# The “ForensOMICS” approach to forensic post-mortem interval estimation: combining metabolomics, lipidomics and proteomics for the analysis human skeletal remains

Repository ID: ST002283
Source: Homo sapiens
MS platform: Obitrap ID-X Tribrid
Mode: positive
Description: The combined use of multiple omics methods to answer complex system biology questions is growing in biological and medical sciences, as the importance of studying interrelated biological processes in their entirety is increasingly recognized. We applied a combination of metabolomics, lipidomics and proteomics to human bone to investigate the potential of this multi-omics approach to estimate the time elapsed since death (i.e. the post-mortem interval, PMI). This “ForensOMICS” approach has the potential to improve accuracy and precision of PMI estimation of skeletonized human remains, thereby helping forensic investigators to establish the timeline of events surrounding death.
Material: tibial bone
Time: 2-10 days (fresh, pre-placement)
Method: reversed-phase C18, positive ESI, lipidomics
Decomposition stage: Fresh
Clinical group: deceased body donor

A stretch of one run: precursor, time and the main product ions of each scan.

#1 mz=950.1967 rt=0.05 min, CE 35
top	133.0861, 514.2982, 474.4453, 572.8774, 253.7816, 284.2320, 210.9527
high	299.1213, 253.1199, 240.8046, 161.8462, 97.9046

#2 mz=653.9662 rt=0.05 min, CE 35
top	89.0601, 517.4875, 369.3531, 356.3499, 98.0165, 229.1418, 140.8489, 114.9126, 141.0024

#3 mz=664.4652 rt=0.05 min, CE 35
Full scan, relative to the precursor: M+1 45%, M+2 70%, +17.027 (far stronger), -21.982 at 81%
top	664.4685
high	89.0599, 647.4401
mid	608.3951, 552.3323, 133.0863, 496.2722, 383.1426, 277.2174, 218.0089, 276.0769, 460.2549, 523.6178, 124.0087, 85.1025, 251.0179

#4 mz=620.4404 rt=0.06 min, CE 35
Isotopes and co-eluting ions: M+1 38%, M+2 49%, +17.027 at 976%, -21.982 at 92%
top	620.4430
high	603.4121
mid	133.0862, 89.0597, 277.2166, 207.2155, 165.0920, 491.2896, 149.9249, 234.0361, 477.0222, 121.0649, 90.9601
low	107.0631, 368.1598, 100.0426, 246.0504, 142.9934

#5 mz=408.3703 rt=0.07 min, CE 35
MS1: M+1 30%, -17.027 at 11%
top	195.1233, 133.0860, 196.1276
high	375.7024, 213.7831, 405.4796, 173.0327, 188.7764, 90.9765

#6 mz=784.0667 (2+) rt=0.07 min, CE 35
top	173.4585
mid	784.0604, 279.9359
low	477.0915, 1026.4072, 1002.4174, 913.4456, 210.1298, 227.6635, 136.5792, 161.0528, 259.2740, 148.5035, 141.5534, 150.8475

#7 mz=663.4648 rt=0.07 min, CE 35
top	663.4661
high	495.2670
mid	439.2057, 551.3311, 607.3927, 383.1423, 327.0790
low	235.1522, 156.8770, 635.4628, 109.0223, 227.7816, 450.4937, 201.1409

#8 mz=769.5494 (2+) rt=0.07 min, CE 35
top	133.0862
high	173.4647, 173.4550, 177.1124, 221.1389
mid	796.7520, 1125.8295, 385.3694, 353.2172, 1031.6128, 1256.8894, 1302.7439, 1340.1398, 168.3214, 471.3425, 199.1256, 238.0281, 359.5830

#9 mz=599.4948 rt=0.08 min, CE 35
top	89.0599, 599.4964
high	133.0860, 554.4343, 281.0756, 310.1387, 366.9275, 373.6710, 260.8992, 412.0363

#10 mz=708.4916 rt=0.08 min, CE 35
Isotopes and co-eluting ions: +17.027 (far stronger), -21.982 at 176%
top	708.4995
high	663.4614, 495.2725, 607.3963, 383.1456, 133.0872
mid	551.3313, 691.4722, 439.2044, 327.0811, 89.0604, 233.1918, 375.9628, 309.3673, 116.8757, 524.3035, 253.1868, 83.0874

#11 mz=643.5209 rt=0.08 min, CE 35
top	133.0861, 89.0598
high	177.1124, 590.0190, 148.1410, 94.0793, 536.4073, 550.8211, 529.9497, 534.0753

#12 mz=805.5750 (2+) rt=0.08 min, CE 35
top	173.4554, 147.3600, 173.4648
high	147.3495, 147.3687, 1566.0789, 147.3398, 747.4590, 342.5235
mid	336.1616, 147.3788, 367.1192, 521.5186, 484.8942, 729.8851, 147.3892, 147.3972, 206.3694

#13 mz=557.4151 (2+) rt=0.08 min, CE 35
top	173.4617
high	133.0862
mid	177.1126, 559.3829, 446.9064, 621.2996, 491.8220
low	799.6155, 311.2009, 808.2794, 141.2936, 267.3625, 166.6761, 153.1369, 112.6478

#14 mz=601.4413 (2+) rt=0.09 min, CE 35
top	173.4622
mid	133.0860, 173.4530, 177.1125, 1061.5695, 556.7051, 456.8178, 417.2637, 466.5193, 475.5795, 549.4863
low	238.5359, 530.3878, 190.9753, 241.3533, 228.3482, 137.6154, 135.7375

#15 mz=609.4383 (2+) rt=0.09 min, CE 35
top	173.4578
mid	173.4671, 1032.7451, 726.9907
low	656.5306, 269.7423, 416.8153, 868.7325, 139.1213, 290.4425, 184.3184, 271.3908, 157.2279, 175.6686, 118.3332, 173.8239, 147.1937, 133.0866

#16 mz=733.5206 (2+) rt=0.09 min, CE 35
top	173.4575
mid	133.0865, 720.8443, 237.2100, 247.5864, 390.4268, 206.5339, 158.9135, 184.5296, 390.6834
low	181.8496, 154.3035, 179.1057, 162.4832, 128.2516

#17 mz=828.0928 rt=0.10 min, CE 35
top	773.1174, 292.1426, 644.0496, 269.1700, 253.7474, 160.1156, 133.0861
high	152.1680, 110.0369, 94.9380

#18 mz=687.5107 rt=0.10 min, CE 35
top	133.0861, 89.0598
high	87.0443, 578.6972, 87.9535, 326.3622, 525.9824, 218.8946, 397.3883
mid	504.8881

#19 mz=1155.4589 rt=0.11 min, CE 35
top	672.5333, 336.8136, 884.7325, 341.8418, 876.4152, 434.7453
high	129.0516

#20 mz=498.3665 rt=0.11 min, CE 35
top	89.0599, 133.0859, 294.8795
high	362.8676, 405.7448, 147.1602, 432.0114, 452.7898, 283.1750, 483.0464, 367.4431, 281.3518, 375.8991, 71.9077, 399.4592

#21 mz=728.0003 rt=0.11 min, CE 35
top	89.0602
high	133.0870, 428.7047, 196.8248, 497.1932, 300.7141, 152.9603, 434.2431, 416.6943

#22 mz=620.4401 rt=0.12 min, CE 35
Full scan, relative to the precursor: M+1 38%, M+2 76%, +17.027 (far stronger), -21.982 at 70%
top	620.4431
high	277.2167
mid	89.0598, 603.4133, 233.1908, 133.0862, 513.1733, 507.5872
low	89.0629, 221.1384, 459.8558

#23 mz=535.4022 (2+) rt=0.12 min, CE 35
top	173.4647, 173.4549, 133.0859
high	147.3538, 147.3637, 177.1123, 147.3442, 608.6480, 147.3345
mid	277.2642, 688.8806, 784.7380, 335.0155, 147.3914, 147.4088, 147.3730, 392.7931, 192.3009

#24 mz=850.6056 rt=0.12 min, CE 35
top	469.5596, 486.2998, 202.0261, 154.1770, 156.1231
high	89.0597, 136.9333, 136.8515, 113.0741, 100.8735

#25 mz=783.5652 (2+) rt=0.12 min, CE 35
top	173.4642
high	173.4545
mid	1521.0591, 1522.0560, 1476.9634, 1474.4874, 632.3752, 1248.1125, 406.8893, 186.9612, 224.5188

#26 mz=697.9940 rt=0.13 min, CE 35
top	89.0598, 499.0111, 181.1310, 517.3041, 245.2737, 119.1326, 95.0137, 189.0991, 208.1656

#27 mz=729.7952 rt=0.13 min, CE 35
top	89.0604, 102.0181, 517.2913, 516.2219
high	102.0438, 87.9600, 467.4603

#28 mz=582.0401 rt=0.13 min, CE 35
top	89.0599, 133.0863
high	164.9212, 298.8518, 155.0812, 190.9744, 579.4647, 504.6555, 77.9747, 245.1353, 176.8510

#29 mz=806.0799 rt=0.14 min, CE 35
top	89.0597, 133.0864
high	594.2099, 802.5870, 719.8810, 417.9264, 298.8797, 271.1285, 138.1001, 111.0330

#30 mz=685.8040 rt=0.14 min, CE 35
top	89.0600
high	671.9354, 350.0310, 115.0028, 252.9421, 192.0264, 600.5029, 299.0523, 208.7808, 174.1701

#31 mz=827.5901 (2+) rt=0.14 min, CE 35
top	173.4612
low	570.8880, 1332.6086, 246.6423, 798.7027, 485.9623, 336.4702, 537.1093, 523.2356, 254.0022, 327.5183, 343.3636, 183.8400, 212.8131, 230.9701, 157.0224, 142.7148, 180.4682

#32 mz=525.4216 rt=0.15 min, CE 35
top	89.0598
high	133.0862, 306.8527, 73.0284, 129.9770, 70.9321, 389.3396
mid	449.4639, 277.9062, 453.2468, 137.0966

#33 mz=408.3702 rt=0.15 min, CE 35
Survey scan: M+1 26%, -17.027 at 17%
top	195.1233, 89.0598
high	196.1266, 103.0390, 80.9481, 121.8499, 131.9042

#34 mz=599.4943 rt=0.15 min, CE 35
top	89.0598
high	599.4957, 133.0862, 558.0623
mid	129.9366, 87.0443, 393.9792

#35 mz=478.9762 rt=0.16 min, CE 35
top	89.0600
high	403.1158, 133.0862, 294.9624, 75.8728, 366.1173, 143.9289, 166.0689, 182.9375, 224.9151, 130.0396, 242.9228, 350.8760, 252.0976, 132.1071

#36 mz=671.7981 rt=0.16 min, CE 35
top	133.0857, 89.0598
high	393.8828, 210.9907, 118.0075, 244.9332, 121.8783, 128.1115

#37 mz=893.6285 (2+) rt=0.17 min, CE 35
top	173.4644, 173.4549
mid	359.8965, 170.3377, 931.2018, 1572.9119, 502.6750, 598.7740, 147.4105
low	174.7251, 178.5635

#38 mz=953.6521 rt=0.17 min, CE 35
top	133.0862, 227.2755, 185.0680
high	263.8541, 162.1669, 97.0687, 99.8910, 101.0425, 96.9493

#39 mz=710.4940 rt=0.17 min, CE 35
top	89.0605
high	133.0870
mid	392.2893, 212.1887, 383.9391, 394.8016, 524.1933, 384.1455

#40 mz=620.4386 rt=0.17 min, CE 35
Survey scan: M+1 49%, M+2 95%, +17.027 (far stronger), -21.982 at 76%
top	620.4426
high	89.0598, 133.0860, 603.4122, 277.2169
mid	177.1125, 147.0809, 121.0647, 383.6913, 191.1077, 149.1387, 94.9265, 173.7881

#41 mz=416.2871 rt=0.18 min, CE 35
top	89.0599
high	133.0863, 323.1623, 150.0330, 279.9093, 207.9660, 103.9966, 132.8339, 251.8229, 118.9658

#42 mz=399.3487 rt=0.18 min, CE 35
top	318.8463
high	71.0857
mid	336.3606, 269.9743, 169.1408, 293.8293, 80.9612, 259.7477

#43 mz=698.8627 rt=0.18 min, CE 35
top	311.2959, 83.1007, 102.9270, 95.0422, 120.0070

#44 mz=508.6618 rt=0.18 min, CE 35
top	89.0598, 133.0862
high	115.9305, 121.8951
mid	161.1221, 124.1435

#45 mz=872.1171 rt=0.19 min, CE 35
top	820.8783, 395.9877, 687.3497, 255.3108, 662.6527, 244.8345, 297.7817
high	178.8913, 107.0376, 96.9993, 104.0056

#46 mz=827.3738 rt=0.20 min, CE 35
top	545.2961, 628.0529, 463.7914, 281.0959, 329.7931, 741.8742, 403.4834, 262.9952, 158.8647
high	169.0891, 159.8190, 103.8878

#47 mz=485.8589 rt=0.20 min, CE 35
top	89.0598
high	133.0862, 415.0505, 99.8813, 208.0532, 333.2171, 350.0749
mid	397.4559

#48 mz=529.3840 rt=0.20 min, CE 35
top	89.0598
high	133.0861, 490.0899, 80.9394, 208.2286, 87.0806, 200.0997

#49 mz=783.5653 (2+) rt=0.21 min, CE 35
top	173.4644, 173.4547
mid	1554.8527, 591.6495, 1015.8984, 797.8214, 1466.0114, 496.8318, 410.7183, 385.3692, 300.4761, 343.2508, 255.1026, 260.4453, 569.9399, 189.8934, 152.4510, 133.0860

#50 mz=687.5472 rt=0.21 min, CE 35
top	89.0598, 133.0863
high	687.5447, 536.8941, 313.3211, 438.1062, 175.8776, 287.1487, 151.1516

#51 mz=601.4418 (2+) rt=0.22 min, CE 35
top	173.4616
high	133.0861
mid	177.1122, 417.2594
low	585.4519, 261.9148, 181.4728, 196.2106, 134.0894, 160.2591, 208.4287, 117.0915, 161.9639, 126.1177, 123.1784, 126.3543, 124.5149

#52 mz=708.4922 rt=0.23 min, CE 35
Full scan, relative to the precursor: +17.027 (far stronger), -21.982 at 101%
top	708.5009
high	495.2722, 663.4595, 89.0605, 551.3339, 439.2084, 607.3976, 383.1440
mid	462.7532, 383.8316, 133.0869, 215.2433, 233.1926

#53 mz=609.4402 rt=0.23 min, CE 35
top	133.0862
high	200.8096, 349.0445, 132.8531, 80.8685, 424.9952, 359.0316, 533.8089, 77.9877

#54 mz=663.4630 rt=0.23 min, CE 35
top	663.4666
mid	495.2676, 439.2057, 607.3934, 327.0792, 551.3303
low	383.1422, 441.8307, 219.1308, 197.9103, 89.9914, 205.0282, 83.0200, 95.9011

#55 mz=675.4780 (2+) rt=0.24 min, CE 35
top	173.4626
high	147.3611, 147.3512
mid	133.0860, 147.3409, 936.8118, 332.1146, 147.3711, 304.2368, 212.7884, 739.4309, 378.8054, 199.6271, 392.0381, 215.7421, 175.8020, 271.1845, 226.0509

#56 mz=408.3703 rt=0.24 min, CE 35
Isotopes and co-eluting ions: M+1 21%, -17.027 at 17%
top	195.1228
high	196.1267, 133.0862, 89.0598, 114.1275, 356.3794, 161.8210, 71.9830, 118.9525, 103.8828

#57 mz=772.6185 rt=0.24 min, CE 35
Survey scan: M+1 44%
top	133.0863
high	224.0140, 239.1541, 241.2166, 89.0597, 123.0737, 112.8669, 88.8735

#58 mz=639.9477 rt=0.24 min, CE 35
top	572.3156, 83.8939, 383.7833, 308.8241, 370.1617, 461.6987, 89.0599, 105.0757

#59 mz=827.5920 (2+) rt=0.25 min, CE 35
top	173.4569
high	147.3589, 147.3495, 173.4661
mid	147.3783, 147.3696, 827.5881, 147.3407, 1651.8903, 474.2287, 781.2168, 1250.0065, 385.2346, 819.0687, 244.1617, 207.4403, 147.3877, 144.9255

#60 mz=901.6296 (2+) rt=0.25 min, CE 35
top	173.4552, 173.4649
mid	1254.8879, 309.7379, 1605.2823, 550.9750, 210.7027, 308.5455, 414.1311, 279.4767, 195.0581, 253.0288, 296.3692, 173.7723, 167.4519, 171.8483, 149.9435

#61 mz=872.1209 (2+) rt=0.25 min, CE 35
top	173.4566
high	173.4666
mid	1688.8452
low	317.6048, 241.3167, 315.9167, 283.3344, 205.4178, 229.8623

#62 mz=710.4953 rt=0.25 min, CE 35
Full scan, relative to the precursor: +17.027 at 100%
top	133.0868, 89.0603
high	381.6562, 335.1872, 470.8141, 166.9885, 470.8651, 249.9303

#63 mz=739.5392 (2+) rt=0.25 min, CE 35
top	173.4610
mid	496.4958, 1398.7424, 425.9557, 737.7083, 621.7527, 307.0309, 1027.9929, 1078.7166, 494.4664, 133.0859, 396.3307, 595.9471, 281.8503, 426.5338, 164.3065, 169.0425, 294.4662

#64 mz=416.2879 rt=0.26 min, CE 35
top	89.0598, 133.0857
high	164.9071, 371.2286, 125.9922, 99.9464, 248.7955, 282.7930, 396.9889, 289.9483, 128.8662, 170.9875

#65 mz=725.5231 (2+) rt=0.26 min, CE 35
top	173.4616
high	133.0860
mid	177.1126
low	262.7254, 221.1388, 492.2070, 1214.8727, 510.3636, 992.3600, 441.8588, 192.6916, 191.0240, 211.6347, 178.1162, 125.6599, 240.9055, 135.7369, 140.7133

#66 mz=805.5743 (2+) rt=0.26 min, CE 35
top	173.4646, 173.4550
mid	592.3612, 491.0966, 816.4456, 177.1130, 849.8855, 478.2835, 286.5383, 145.9505

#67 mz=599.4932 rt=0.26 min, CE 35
top	89.0598
high	133.0861, 599.4966, 510.4879, 137.9512, 268.0633, 372.2344, 461.1069, 551.3772, 147.8841
mid	329.9278, 205.1215, 187.0191, 326.6918

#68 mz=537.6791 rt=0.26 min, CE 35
top	89.0598, 133.0861
high	321.1823, 86.9664, 523.6266, 189.0993

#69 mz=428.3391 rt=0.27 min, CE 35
top	103.0390, 87.0442, 238.2689, 271.1526, 134.1655, 73.0987, 162.8199
high	374.2188, 200.2472

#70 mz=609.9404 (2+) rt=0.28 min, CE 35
top	173.4640
high	147.3552, 173.4550, 147.3657, 147.3448, 133.0862
mid	147.3740, 640.3715, 1136.9509, 316.6746, 355.0718, 219.5731, 198.4189, 472.0632, 568.5851, 288.9013, 525.1936, 173.8041

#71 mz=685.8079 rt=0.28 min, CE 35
top	133.0861, 89.0598
high	373.9969, 522.6669, 528.1808, 579.1384, 177.1124, 436.1801, 483.6643, 90.9705, 182.8808

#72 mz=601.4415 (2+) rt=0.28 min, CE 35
top	173.4590
high	133.0860
mid	177.1123, 379.7451, 269.7711, 1069.3510, 262.9228, 353.6938, 360.0373, 141.7731, 142.4443, 181.2981, 196.2995
low	173.1846, 153.1920, 119.8574, 124.6853, 118.3725

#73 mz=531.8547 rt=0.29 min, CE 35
top	89.0601, 403.2346
high	90.0507, 303.1050, 128.8990, 141.1691, 250.7561

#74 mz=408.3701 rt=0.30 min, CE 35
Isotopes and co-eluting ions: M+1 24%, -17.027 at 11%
top	195.1230
high	80.9479, 133.0866, 241.2169, 89.0598, 206.1320, 294.1363, 178.0882, 382.4297, 107.0963
